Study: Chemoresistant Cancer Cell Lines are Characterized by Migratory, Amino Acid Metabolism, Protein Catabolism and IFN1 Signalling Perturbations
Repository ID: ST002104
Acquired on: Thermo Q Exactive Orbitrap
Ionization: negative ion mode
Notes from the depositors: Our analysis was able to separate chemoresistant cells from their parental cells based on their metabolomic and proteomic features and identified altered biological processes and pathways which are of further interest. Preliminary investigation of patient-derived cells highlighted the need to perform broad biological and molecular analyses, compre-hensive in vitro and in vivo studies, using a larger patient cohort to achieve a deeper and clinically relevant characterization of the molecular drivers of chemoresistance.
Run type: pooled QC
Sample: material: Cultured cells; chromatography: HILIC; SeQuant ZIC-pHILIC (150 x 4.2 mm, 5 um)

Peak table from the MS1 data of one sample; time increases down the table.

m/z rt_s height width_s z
100.985 1317 8.7e5 9 -
96.969 1318 2.9e6 10 -
94.980 1320 1.7e6 62 -
100.985 1321 8.0e5 8 -
90.971 1322 1.1e6 23 -
100.985 1330 7.8e5 49 -
96.969 1335 2.9e6 18 -
90.971 1342 1.0e6 16 -
96.969 1350 2.7e6 6 -
105.936 1352 6.8e5 15 -
90.971 1354 1.0e6 8 -
96.969 1357 2.7e6 7 -
96.969 1365 2.7e6 8 -
152.927 1365 3.9e5 65 -
90.971 1366 9.8e5 8 -
96.969 1374 2.7e6 9 -
90.971 1375 9.9e5 9 -
100.985 1386 6.3e5 12 -
131.082 1387 2.6e6 22 -
347.215 1387 1.2e6 18 1
195.086 1387 8.1e5 29 -
271.081 1387 7.3e5 26 -
369.197 1388 4.8e5 21 1
174.101 1388 4.2e5 23 -
183.112 1389 6.2e5 21 -
105.936 1390 7.2e5 38 -
229.061 1390 6.1e5 27 -
94.980 1394 1.5e6 93 -
100.985 1394 6.4e5 7 -
100.985 1398 6.4e5 7 -
96.969 1401 2.3e6 5 -
90.971 1407 1.0e6 16 -
96.969 1415 2.3e6 14 -
100.985 1415 6.5e5 6 -
94.993 1421 4.9e5 57 -
100.985 1423 6.1e5 10 -
234.761 1426 2.1e6 158 -
100.985 1435 6.2e5 13 -
232.763 1436 2.9e6 189 -
236.759 1436 8.1e5 146 -
100.985 1445 5.6e5 4 -
96.969 1446 2.1e6 17 -
100.985 1450 6.0e5 9 -
96.969 1463 2.0e6 19 -
94.993 1463 5.6e5 104 -
100.985 1464 6.2e5 14 -
230.766 1468 1.5e6 160 -
96.969 1476 2.0e6 20 -
94.980 1487 1.1e6 32 -
100.985 1490 5.7e5 10 -
105.936 1496 5.5e5 30 -
100.985 1499 5.6e5 10 -
100.985 1505 5.2e5 7 -
100.985 1525 5.5e5 21 -
96.969 1546 1.3e6 72 -
118.933 1553 6.4e5 232 -
90.971 1587 1.2e6 207 -
100.985 1598 5.4e5 70 -
100.985 1616 5.5e5 23 -
225.795 1620 3.5e6 7 -
172.958 1620 3.3e6 9 -
310.733 1620 3.0e6 6 -
174.828 1620 2.1e6 5 -
403.660 1620 2.0e6 6 -
96.969 1620 2.0e6 5 -
401.663 1620 2.0e6 6 -
316.726 1620 1.8e6 6 -
127.897 1620 1.3e6 7 -
227.793 1620 9.1e5 7 -
210.931 1620 7.9e5 6 -
154.947 1620 7.5e5 8 -
383.697 1620 7.4e5 5 -
197.852 1620 7.0e5 5 -
232.924 1620 5.7e5 5 -
195.855 1620 5.4e5 5 -
176.825 1620 4.5e5 5 -
385.695 1620 4.5e5 6 -
199.849 1620 4.2e5 5 -
494.591 1620 4.1e5 6 -
208.934 1621 1.9e6 5 -
405.658 1621 1.0e6 6 -
399.665 1621 8.4e5 6 -
286.912 1621 4.6e5 4 -
490.595 1621 4.3e5 6 -
167.836 1622 1.5e6 6 -
170.996 1622 1.0e6 7 -
98.967 1622 3.8e5 9 -
169.834 1622 2.1e6 6 -
171.831 1622 1.1e6 6 -
307.761 1622 8.5e5 6 -
492.593 1622 5.3e5 6 -
330.901 1622 4.2e5 4 -
121.029 1622 4.1e5 11 -
113.035 1622 3.8e5 8 -
305.763 1623 3.2e6 7 -
301.767 1623 3.0e6 7 1
392.697 1623 1.7e6 7 1
171.139 1623 1.1e6 7 1
252.924 1623 9.0e5 6 -
390.699 1623 8.8e5 7 -
